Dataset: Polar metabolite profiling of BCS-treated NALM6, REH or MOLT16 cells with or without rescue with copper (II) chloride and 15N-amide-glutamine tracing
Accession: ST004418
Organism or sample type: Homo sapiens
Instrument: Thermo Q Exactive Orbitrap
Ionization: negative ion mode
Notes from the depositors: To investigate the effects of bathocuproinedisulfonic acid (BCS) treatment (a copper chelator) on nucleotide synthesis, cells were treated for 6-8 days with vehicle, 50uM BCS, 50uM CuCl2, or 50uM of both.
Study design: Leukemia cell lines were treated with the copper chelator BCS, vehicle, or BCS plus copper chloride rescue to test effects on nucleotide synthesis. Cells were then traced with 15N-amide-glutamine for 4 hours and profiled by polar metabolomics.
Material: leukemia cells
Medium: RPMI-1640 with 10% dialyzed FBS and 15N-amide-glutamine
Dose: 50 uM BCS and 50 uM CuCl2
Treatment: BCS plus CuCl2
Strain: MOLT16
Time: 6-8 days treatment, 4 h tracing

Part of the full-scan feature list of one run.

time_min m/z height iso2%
11.84 288.977 1.5e5 -
11.84 269.015 1.4e5 -
11.86 336.058 8.0e5 -
11.86 617.153 7.5e5 9
11.86 304.000 6.1e5 -
11.86 439.022 2.0e5 -
11.87 340.982 6.0e5 -
11.87 161.028 4.1e5 -
11.87 308.073 2.5e5 -
11.87 262.026 2.2e5 -
11.87 173.027 2.1e5 -
11.87 191.038 1.9e5 -
11.87 320.995 1.9e5 -
11.87 234.031 1.7e5 -
11.87 144.947 1.7e5 -
11.87 165.052 1.6e5 -
11.89 322.972 7.6e5 -
11.89 418.960 5.3e5 -
11.89 245.012 4.0e5 -
11.89 263.022 8.5e5 -
11.89 201.053 8.5e5 -
11.89 235.027 6.2e5 -
11.89 233.012 5.5e5 -
11.89 305.063 4.5e5 -
11.89 222.937 3.0e5 -
11.89 338.967 2.5e5 -
11.89 588.076 2.1e5 -
11.89 132.000 1.9e5 -
11.89 232.015 1.7e5 -
11.89 259.008 1.4e5 -
11.89 247.008 1.4e5 -
11.89 441.037 1.4e5 -
11.91 322.023 2.0e5 -
11.91 323.006 1.9e5 -
11.91 222.944 1.5e5 -
11.92 128.970 1.2e6 12
11.92 296.026 9.1e5 -
11.92 278.016 8.9e5 -
11.92 290.949 8.4e5 12
11.92 132.997 6.4e5 -
11.92 292.068 4.4e5 -
11.92 221.939 3.8e5 -
11.92 410.991 3.8e5 -
11.92 154.949 3.7e5 -
11.92 304.012 3.1e5 -
11.92 226.933 2.8e5 -
11.92 219.063 2.1e5 -
11.92 531.033 1.9e5 -
11.92 320.991 1.7e5 -
11.92 617.954 1.5e5 -
11.94 299.916 4.5e5 -
11.94 376.895 2.7e5 -
11.94 263.053 2.1e5 -
11.94 364.053 2.4e6 -
11.94 321.008 6.0e5 -
11.94 204.981 5.1e5 -
11.94 200.954 3.7e5 -
11.94 277.018 2.7e5 -
11.94 291.017 2.2e5 -
11.94 166.976 2.0e5 -
11.94 234.026 1.5e5 -
11.94 149.956 1.4e5 -
11.97 265.020 8.3e5 -
11.97 110.972 6.1e5 -
11.97 200.966 5.7e5 -
11.97 273.007 5.6e5 -
11.97 202.943 4.2e5 -
11.97 300.914 3.2e5 -
11.97 319.985 2.9e5 -
11.97 289.001 2.7e5 -
11.97 221.944 2.4e5 -
11.97 215.057 2.0e5 -
11.97 402.926 1.9e5 -
11.97 155.037 1.5e5 -
11.97 232.047 1.5e5 -
11.97 303.016 1.4e5 -
11.99 210.973 1.2e6 -
11.99 270.940 2.2e5 -
11.99 432.986 1.6e5 -
12.01 309.047 2.1e5 -
12.02 209.977 3.2e5 -
12.02 287.954 3.1e5 -
12.04 257.982 1.1e6 -
12.04 312.943 1.7e5 -
12.04 203.021 1.7e5 -
12.06 261.073 2.0e5 -
12.07 288.950 1.0e6 -
12.07 75.009 5.2e5 -
12.07 366.928 2.0e5 -
12.07 289.950 1.6e5 -
12.09 335.063 1.1e6 -
12.12 594.927 2.4e5 26
12.14 320.063 1.1e6 2
12.14 235.010 8.3e5 -
12.14 112.990 2.3e5 -
12.14 118.944 2.2e5 -
12.14 216.910 1.6e5 -
12.14 78.959 1.5e5 -
12.16 390.982 5.7e5 -
12.16 272.042 2.0e5 -
12.16 304.983 1.5e5 -
12.17 96.960 1.8e6 -
12.17 362.085 7.2e5 -
12.17 389.986 1.6e5 -
12.19 251.963 9.4e5 -
12.19 402.996 3.5e5 -
12.19 392.905 2.1e5 -
12.19 252.961 1.8e5 -
12.19 72.993 1.7e5 -
12.21 504.931 1.5e6 21
12.22 186.006 5.7e5 -
12.22 231.016 3.8e5 -
12.22 142.016 2.7e5 -
12.22 442.018 2.7e5 -
12.22 351.039 1.4e5 -
12.24 133.016 1.1e6 -
12.24 318.047 2.8e5 -
12.24 174.042 2.1e5 -
12.24 155.020 1.7e5 -
12.24 177.005 1.5e5 -
12.27 391.034 3.0e5 -
12.27 316.032 2.2e5 -
12.29 305.063 2.4e5 -
12.29 365.037 3.8e5 -
12.29 124.018 3.6e5 -
12.29 125.026 2.5e5 -
12.32 244.047 4.3e5 -
12.32 123.011 2.4e5 -
12.32 199.009 1.8e5 -
12.34 338.990 1.9e6 3
12.34 360.972 1.5e5 -
12.37 294.994 2.1e5 -
12.37 361.053 1.7e5 -
12.37 168.992 1.4e5 -
12.39 101.025 8.1e5 -
12.39 310.989 6.9e5 2
12.39 604.072 2.0e5 -
12.39 112.990 2.0e5 -
12.42 111.010 1.5e6 -
12.42 388.967 3.7e5 -
12.42 426.071 2.2e5 -
12.42 309.993 1.8e5 -
12.42 360.069 1.7e5 -
12.42 505.042 1.5e5 -
12.44 477.101 2.8e5 -
12.46 333.047 1.8e5 -
12.47 201.042 1.9e5 -
12.47 402.012 1.5e5 -
12.50 481.978 1.3e6 -
12.50 251.471 7.4e5 -
12.50 503.947 4.4e5 -
12.52 382.064 5.0e5 -
12.55 87.009 6.6e5 -
12.55 251.970 2.5e5 -
12.55 449.058 2.0e5 -
12.55 219.015 1.7e5 -
12.57 274.058 2.5e5 -
12.57 363.038 3.4e5 -
12.57 380.053 2.9e5 -
12.57 112.990 2.1e5 -
12.60 110.993 1.4e6 -
12.60 381.049 1.2e6 5
12.60 247.010 5.4e5 -
12.60 337.042 3.8e5 -
12.60 197.916 2.7e5 -
12.60 246.026 2.1e5 -
12.60 369.000 1.5e5 -
12.62 147.032 1.2e6 -
12.62 360.058 4.0e5 -
12.62 421.064 3.9e5 -
12.62 140.037 3.2e5 -
12.62 184.027 2.4e5 -
12.62 359.026 2.3e5 -
12.62 123.995 1.7e5 -
12.65 336.067 1.7e5 -
12.65 129.094 1.6e5 -
12.65 202.037 1.6e5 -
12.65 137.037 1.5e5 -
12.65 491.081 1.5e5 -
12.67 390.069 4.0e5 -
12.67 154.048 2.5e5 -
12.67 330.048 1.9e5 -
12.69 458.904 3.0e5 -
12.70 197.995 1.2e6 -
12.70 257.982 9.9e5 20
12.70 138.988 7.4e5 -
12.70 319.031 7.1e5 -
12.70 108.001 4.3e5 -
12.70 197.972 4.1e5 -
12.70 154.986 4.0e5 -
12.70 154.004 3.3e5 -
12.70 364.991 2.9e5 -
12.70 291.037 2.1e5 -
12.70 226.019 2.1e5 -
12.70 265.020 1.9e5 -
12.70 351.058 1.8e5 -
12.70 164.019 1.8e5 -
12.70 309.965 1.7e5 -
12.70 335.027 1.7e5 -
12.70 201.983 1.5e5 -
12.70 155.978 1.5e5 -
12.72 197.978 2.0e6 -
12.72 197.916 9.1e5 -
12.72 197.975 5.9e5 -
12.72 198.000 5.7e5 -
12.72 229.977 2.3e5 -
12.72 154.007 1.9e5 -
12.75 151.995 1.1e6 -
12.75 219.969 1.1e6 -
12.75 168.985 7.6e5 -
12.75 98.490 7.0e5 -
12.75 107.993 6.6e5 -
12.75 166.016 2.7e5 -
12.75 259.962 2.6e5 -
12.75 139.995 2.5e5 -
12.75 167.990 2.2e5 -
12.75 131.000 1.9e5 -
12.75 94.996 1.8e5 -
12.75 126.988 1.8e5 -
12.75 365.991 1.7e5 -
12.75 123.988 1.5e5 -
12.75 171.141 1.4e5 -
12.77 418.963 9.0e5 -
12.77 197.979 1.9e6 -
12.77 108.005 1.5e6 -
12.77 461.058 1.0e6 6
12.77 197.913 9.7e5 -
12.77 135.988 9.1e5 -
12.77 136.996 9.0e5 -
12.77 124.996 8.8e5 -
12.77 216.016 7.8e5 -
12.77 339.057 3.1e5 -
12.77 153.947 2.7e5 -
12.77 125.008 2.6e5 -
12.77 372.058 2.3e5 -
12.77 235.943 1.9e5 -
12.77 287.042 1.7e5 -
12.77 259.046 1.7e5 -
12.77 124.988 1.6e5 -
12.79 440.946 1.8e5 -
12.80 153.992 4.8e5 -
12.80 108.994 4.4e5 -
12.80 349.042 3.6e5 -
12.80 123.996 3.2e5 -
12.80 105.022 2.7e5 -
12.80 251.042 2.5e5 -
12.80 156.997 2.3e5 -
12.80 331.032 1.8e5 -
12.80 198.017 1.6e5 -
12.82 378.049 3.2e5 -
12.82 236.998 3.0e5 -
12.85 153.992 3.5e5 -
12.85 109.042 2.2e5 -
12.85 116.001 1.8e5 -
12.87 117.021 4.6e5 -
12.87 337.960 3.0e5 -
12.87 185.988 1.7e5 -
12.87 304.032 1.7e5 -
12.87 307.031 1.4e5 -
12.90 122.026 1.4e5 -
12.92 88.004 2.8e5 -
12.94 375.069 2.4e5 -
12.95 257.982 9.1e5 8
12.95 198.063 2.7e5 -
12.95 293.016 2.5e5 -
12.95 512.956 1.6e5 -
12.97 134.995 3.0e5 -
12.97 238.968 1.4e5 -
13.00 427.054 3.6e5 -
13.00 221.031 1.5e5 -
13.02 256.956 1.4e6 -
13.02 87.009 6.3e5 -
13.02 138.967 6.1e5 -
13.05 172.027 3.1e5 -
13.05 112.990 1.6e5 -
13.07 278.938 1.4e5 -
13.10 337.042 8.6e5 4
13.10 87.009 6.0e5 -
13.15 579.029 2.2e5 -
13.15 116.989 1.7e5 -
13.18 521.985 1.5e6 3
13.18 543.954 1.2e6 20
13.20 271.473 5.1e5 -
13.20 178.959 2.1e5 -
13.20 112.990 1.5e5 -
13.25 141.021 6.0e5 -
13.25 339.034 1.7e5 -
13.27 345.058 7.3e5 4
13.28 219.016 7.2e5 -
13.28 312.037 5.2e5 -
13.30 89.025 5.1e5 -
13.33 315.995 1.5e5 -
13.35 349.042 6.9e5 3
13.38 518.091 2.2e5 -
13.38 159.031 2.0e5 -
13.38 289.021 1.7e5 -
13.41 245.031 2.8e5 -
13.41 231.016 2.6e5 -
13.43 112.990 1.6e5 -
13.46 143.000 1.7e5 -
13.50 346.042 1.7e5 -
13.51 135.032 1.1e6 -
13.51 348.030 5.8e5 -
13.53 313.005 3.2e5 -
13.53 259.010 2.5e5 -
13.53 187.967 1.4e5 -
13.58 337.042 6.4e5 -
13.58 229.960 3.1e5 -
13.58 199.009 2.7e5 -
13.64 215.998 1.7e5 -
13.66 135.032 9.5e5 -
13.66 292.979 1.9e5 -
13.66 112.990 1.6e5 -
13.69 370.956 1.5e5 -
13.79 117.021 4.9e5 -
13.84 345.058 6.9e5 -
13.84 319.032 5.0e5 -
13.89 373.042 1.9e5 -
13.92 342.045 1.2e6 2
13.92 240.052 7.2e5 -
13.92 110.026 4.0e5 -
13.92 159.529 3.5e5 -
13.92 435.079 1.8e5 -
13.94 216.052 3.3e5 -
13.94 364.027 3.2e5 -
13.97 335.063 5.1e5 2
13.97 217.036 1.5e5 -
13.99 273.062 1.6e5 -
14.02 424.055 2.3e5 -
14.07 275.042 1.7e5 -
14.09 153.114 2.2e5 -
14.12 145.100 1.5e5 -
14.14 135.032 9.2e5 -
14.48 347.027 1.0e6 -
14.50 380.048 1.6e5 -
14.50 112.990 1.4e5 -
14.55 147.032 8.0e5 -
14.58 301.051 1.9e5 -
14.59 369.199 4.0e5 -
14.60 131.084 1.7e6 -
14.60 195.088 8.8e5 -
14.60 178.061 4.8e5 -
14.60 235.080 3.4e5 -
14.63 183.114 1.6e6 -
14.63 156.079 1.9e5 -
14.65 379.207 1.8e5 -
14.65 154.949 6.0e5 -
14.65 138.095 3.3e5 -
14.65 205.096 2.3e5 -
14.65 173.959 1.4e5 -
14.78 135.032 9.1e5 -
14.80 172.959 1.3e6 -
14.80 194.907 4.1e5 -
14.80 116.930 3.7e5 -
14.93 254.983 3.5e5 5
15.00 170.011 1.8e5 -
15.03 214.001 4.7e5 -
15.08 198.956 1.8e5 -
15.42 141.021 2.0e5 -
15.47 384.004 1.7e5 -
15.57 166.056 2.3e5 -
15.65 298.914 1.8e5 -
15.72 320.896 1.6e5 -
15.75 378.989 1.5e5 -
15.78 213.983 1.1e6 5
15.80 432.943 1.7e5 -
16.06 258.922 3.1e5 -
16.08 335.009 1.6e5 -
16.08 141.003 2.0e5 -
16.19 444.949 1.6e5 -
16.27 89.025 4.6e5 -
16.27 121.031 3.2e5 -
16.52 363.978 2.4e5 -
16.94 232.926 2.5e5 -
17.25 89.025 4.5e5 -
17.25 406.903 2.5e5 -
17.48 328.926 4.0e5 -
17.84 314.887 2.2e5 -
18.02 250.949 2.9e5 -
18.12 172.972 2.0e5 -
18.23 180.960 2.2e5 -
18.41 89.025 4.8e5 -
18.41 254.920 1.9e5 -
18.48 354.879 1.5e5 -
18.51 365.993 1.8e5 -
18.54 204.914 1.9e5 -
18.56 376.861 1.5e5 -
18.59 154.961 1.7e5 -
18.64 246.931 2.0e5 15
18.66 244.907 2.2e5 -
18.67 310.878 2.4e5 -
18.69 350.871 1.7e5 -
18.69 416.843 1.7e5 -
18.77 760.749 1.4e5 -
18.82 140.980 1.4e6 -
18.82 75.009 3.0e5 -
18.82 838.391 1.8e5 -
18.82 790.073 1.7e5 -
18.82 979.341 1.5e5 -
18.84 99.009 4.1e5 -
